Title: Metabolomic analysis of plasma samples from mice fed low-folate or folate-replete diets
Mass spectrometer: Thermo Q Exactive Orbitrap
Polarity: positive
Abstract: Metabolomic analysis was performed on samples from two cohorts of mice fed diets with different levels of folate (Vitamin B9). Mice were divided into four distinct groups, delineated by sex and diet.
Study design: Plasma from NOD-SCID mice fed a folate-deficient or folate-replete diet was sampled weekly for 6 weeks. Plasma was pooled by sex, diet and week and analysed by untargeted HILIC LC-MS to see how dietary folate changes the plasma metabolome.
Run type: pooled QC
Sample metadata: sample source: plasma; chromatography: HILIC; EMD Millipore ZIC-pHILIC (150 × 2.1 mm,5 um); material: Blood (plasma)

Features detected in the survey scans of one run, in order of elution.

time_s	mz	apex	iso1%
371	313.052	2.0e5	-
371	842.400	1.8e5	-
371	223.033	1.8e5	-
371	210.113	1.2e5	-
371	86.951	1.2e5	-
371	292.066	1.2e5	-
372	148.060	3.0e5	-
372	215.103	2.5e5	-
372	232.129	2.5e5	-
372	231.143	2.1e5	-
372	754.286	2.0e5	-
372	240.142	2.0e5	-
373	748.272	3.9e5	-
373	137.088	2.7e5	-
373	119.035	2.4e5	-
373	733.254	2.3e5	-
373	136.022	1.8e5	-
373	99.055	1.4e5	-
374	118.092	9.4e5	-
374	103.955	8.7e5	-
374	118.072	4.2e5	-
374	221.035	3.1e5	-
374	150.027	2.0e5	-
374	877.765	2.0e5	-
374	186.087	1.7e5	-
374	434.334	1.3e5	-
374	212.128	1.3e5	-
374	336.180	1.1e5	-
374	237.196	1.0e5	-
376	128.071	8.0e5	-
376	212.084	7.3e5	-
376	134.081	4.2e5	-
376	136.097	4.0e5	-
376	118.101	3.9e5	-
376	119.093	3.1e5	-
376	152.082	1.9e5	-
376	88.039	1.5e5	-
376	311.965	1.4e5	-
376	158.081	1.3e5	-
377	150.054	5.7e5	-
377	185.165	4.7e5	-
377	205.087	3.0e5	-
377	781.554	2.7e5	-
377	814.625	2.3e5	-
377	194.022	1.9e5	-
377	245.150	1.9e5	-
377	137.004	1.8e5	-
377	203.103	1.8e5	-
377	447.346	1.7e5	-
377	218.139	1.4e5	-
377	190.107	1.1e5	-
378	111.044	3.1e5	-
378	621.314	2.5e5	-
378	87.399	2.0e5	-
378	495.160	1.6e5	-
378	219.097	1.4e5	-
378	84.508	1.3e5	-
379	291.155	3.3e5	-
379	84.396	1.6e5	-
379	227.103	1.4e5	-
379	380.173	1.3e5	-
379	763.593	1.3e5	-
380	788.610	1.0e6	-
380	834.599	9.8e5	-
380	107.065	3.8e5	-
380	832.583	3.7e5	-
380	87.026	3.5e5	-
380	150.064	3.5e5	-
380	100.076	3.4e5	-
380	896.446	3.1e5	-
380	166.053	1.7e5	-
380	745.218	1.6e5	-
381	765.226	4.5e5	47
381	189.067	4.0e5	-
381	146.081	3.9e5	-
381	253.007	3.8e5	-
381	420.318	3.3e5	-
381	813.618	3.2e5	-
381	265.155	2.0e5	-
381	133.037	2.0e5	-
381	90.066	1.1e5	-
383	151.058	4.8e5	-
383	134.031	3.7e5	-
383	211.980	3.6e5	-
383	188.057	2.9e5	-
383	878.101	2.3e5	-
383	757.397	2.1e5	61
383	421.200	2.0e5	-
383	244.056	1.9e5	-
383	255.005	1.8e5	-
383	217.994	1.6e5	-
383	227.085	1.5e5	-
383	532.269	1.5e5	-
383	213.978	1.4e5	-
383	91.054	1.0e5	-
383	91.040	1.0e5	-
383	128.082	9.7e4	-
384	205.087	7.3e5	-
384	188.138	6.2e5	-
384	142.065	5.5e5	-
384	188.082	4.4e5	-
384	212.176	3.6e5	-
384	84.285	3.1e5	-
384	396.168	3.1e5	-
384	188.086	2.3e5	-
384	157.072	2.1e5	-
384	74.023	2.0e5	-
384	422.184	2.0e5	-
384	111.059	1.9e5	-
384	772.583	1.8e5	-
384	84.508	1.4e5	-
384	156.021	9.9e4	-
385	117.057	7.3e5	-
385	206.095	6.0e5	-
385	140.044	5.7e5	-
385	184.073	5.6e5	-
385	789.616	3.7e5	-
385	176.128	2.6e5	-
385	431.168	2.5e5	-
385	245.051	2.3e5	-
385	460.149	2.2e5	-
385	150.009	2.2e5	-
385	283.074	2.1e5	-
385	84.081	2.0e5	-
385	171.077	1.3e5	-
385	198.113	1.3e5	-
385	77.038	1.1e5	-
385	89.618	9.8e4	-
386	808.581	9.5e5	46
386	130.065	8.9e5	17
386	271.201	7.3e5	22
386	115.054	5.0e5	-
386	762.589	4.0e5	-
386	155.075	2.3e5	-
386	259.020	1.9e5	-
386	236.916	1.8e5	-
386	158.076	1.8e5	-
386	81.045	1.8e5	-
386	587.308	1.4e5	-
386	86.951	1.3e5	-
386	283.140	1.3e5	-
386	99.055	1.2e5	-
386	92.008	1.1e5	-
387	267.134	8.7e5	21
387	168.069	5.8e5	-
387	160.076	5.5e5	-
387	416.184	5.4e5	29
387	416.028	2.7e5	-
387	895.778	2.4e5	106
387	379.203	2.3e5	-
387	108.060	2.1e5	-
387	771.240	2.1e5	-
387	756.551	1.7e5	-
387	394.189	1.1e5	-
388	703.573	4.8e5	-
388	188.004	4.0e5	-
388	833.079	2.3e5	83
388	188.092	1.5e5	-
390	117.057	5.6e5	-
390	277.199	1.4e5	-
390	828.549	1.2e5	-
390	246.124	1.0e5	-
390	101.071	1.0e5	-
391	207.104	3.2e5	-
391	265.035	2.0e5	-
391	125.107	1.8e5	-
391	150.077	1.6e5	-
391	100.050	1.2e5	-
392	820.265	1.1e6	46
392	282.119	9.8e5	17
392	155.045	6.5e5	-
392	218.175	2.0e5	-
392	199.169	1.4e5	-
392	413.778	1.3e5	-
392	127.050	1.2e5	-
392	195.088	9.9e4	-
393	312.111	5.1e5	15
393	155.107	3.7e5	-
393	186.160	2.4e5	-
393	212.075	1.9e5	-
393	410.105	1.5e5	-
393	262.129	1.4e5	-
393	87.044	1.1e5	-
393	237.196	9.9e4	-
394	318.125	2.4e5	-
394	190.098	1.2e5	-
395	112.087	1.0e6	-
395	212.013	3.9e5	-
395	210.899	2.3e5	-
395	203.139	2.1e5	-
395	334.093	2.0e5	-
395	877.769	1.9e5	115
395	813.682	1.6e5	-
395	312.120	1.3e5	-
397	194.129	3.5e5	-
397	212.079	1.6e5	-
397	219.196	1.2e5	-
397	172.097	1.1e5	-
397	170.118	1.0e5	-
398	212.112	1.7e5	-
